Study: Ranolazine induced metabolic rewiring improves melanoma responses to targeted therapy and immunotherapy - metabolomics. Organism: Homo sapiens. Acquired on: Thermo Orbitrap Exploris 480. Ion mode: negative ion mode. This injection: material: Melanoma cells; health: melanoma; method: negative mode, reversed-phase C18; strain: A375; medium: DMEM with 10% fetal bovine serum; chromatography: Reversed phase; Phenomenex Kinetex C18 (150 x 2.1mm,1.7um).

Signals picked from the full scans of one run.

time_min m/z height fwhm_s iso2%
3.10 417.340 7.4e5 7 -
3.10 614.358 3.4e5 19 -
3.10 395.151 1.3e5 5 -
3.10 100.004 7.9e4 2 -
3.10 229.108 7.9e4 2 -
3.10 790.595 7.4e4 2 -
3.10 162.914 7.4e4 3 -
3.10 369.259 7.1e4 8 -
3.10 353.210 6.2e4 3 -
3.10 339.194 5.7e4 2 -
3.10 513.355 8.6e4 9 -
3.10 515.282 6.4e4 9 -
3.10 160.943 5.6e4 5 -
3.10 135.895 6.4e5 7 -
3.10 161.914 4.4e5 8 -
3.10 137.892 2.0e5 6 -
3.10 419.151 1.8e5 18 -
3.10 126.905 8.1e4 3 -
3.10 215.033 6.4e4 5 -
3.11 125.900 8.0e4 8 -
3.11 367.270 7.8e4 9 -
3.11 297.244 7.0e4 3 -
3.11 99.009 6.0e4 14 -
3.11 159.939 3.8e5 18 -
3.11 539.103 1.8e5 5 -
3.11 229.067 9.9e4 4 -
3.11 680.478 9.5e4 7 -
3.11 566.122 8.3e4 5 -
3.11 341.270 5.8e4 3 -
3.12 174.887 1.1e5 10 -
3.12 111.000 6.7e4 11 -
3.12 127.040 5.7e4 4 -
3.12 114.936 5.5e4 4 -
3.12 255.088 5.4e4 4 -
3.12 704.569 2.0e5 18 -
3.12 175.080 8.2e4 9 -
3.12 317.225 6.5e4 2 -
3.12 453.271 5.9e4 4 -
3.12 97.328 5.4e4 2 -
3.13 611.544 7.7e5 2 -
3.13 596.348 1.4e5 16 -
3.13 755.641 9.6e4 3 -
3.13 537.489 9.4e4 2 -
3.13 756.644 7.7e4 2 -
3.13 103.040 7.7e4 5 -
3.13 302.073 7.3e4 18 -
3.13 171.067 2.7e5 1 -
3.13 157.051 2.2e5 1 -
3.13 201.906 1.2e5 11 -
3.13 559.471 9.6e4 3 -
3.13 349.236 9.4e4 3 -
3.13 339.207 7.6e4 4 -
3.13 327.254 7.4e4 3 -
3.13 580.360 5.7e4 4 -
3.14 106.041 2.4e5 2 -
3.14 377.236 2.4e5 2 -
3.14 363.252 2.0e5 2 -
3.14 611.526 1.4e5 2 -
3.14 161.046 1.1e5 5 -
3.14 155.002 3.1e5 12 -
3.14 639.557 2.5e5 2 -
3.15 393.295 1.8e5 7 -
3.15 389.326 1.7e5 8 -
3.15 342.178 9.5e4 4 -
3.15 256.846 7.2e4 4 -
3.15 97.328 7.1e4 2 -
3.15 80.975 6.7e4 18 -
3.15 906.616 6.4e4 6 -
3.15 125.900 6.2e4 8 -
3.15 276.058 5.6e4 3 -
3.15 119.947 1.6e5 11 -
3.15 613.122 7.5e4 5 -
3.15 73.030 5.6e4 10 -
3.15 159.030 5.4e4 4 -
3.15 378.294 6.0e4 9 -
3.16 133.992 6.9e4 11 -
3.16 496.320 6.0e4 2 -
3.16 366.221 5.9e4 3 -
3.16 535.413 9.6e4 5 -
3.17 327.291 7.6e4 2 -
3.18 538.387 8.5e4 5 -
3.18 503.127 2.5e5 2 20
3.18 539.103 1.9e5 2 -
3.18 420.296 8.9e4 2 -
3.18 848.666 6.5e4 7 -
3.18 98.025 5.7e4 8 -
3.19 132.900 2.8e5 3 -
3.19 615.548 2.4e5 2 -
3.19 458.230 1.4e5 2 -
3.19 146.966 1.3e5 14 -
3.19 640.561 1.2e5 2 -
3.19 102.957 1.1e5 9 -
3.19 68.171 1.0e5 3 -
3.19 566.123 8.5e4 2 -
3.19 97.328 5.8e4 2 -
3.19 98.320 5.7e4 3 -
3.19 907.620 5.4e4 2 -
3.19 145.052 5.8e5 2 -
3.19 131.036 5.5e5 1 -
3.19 65.015 4.3e5 1 -
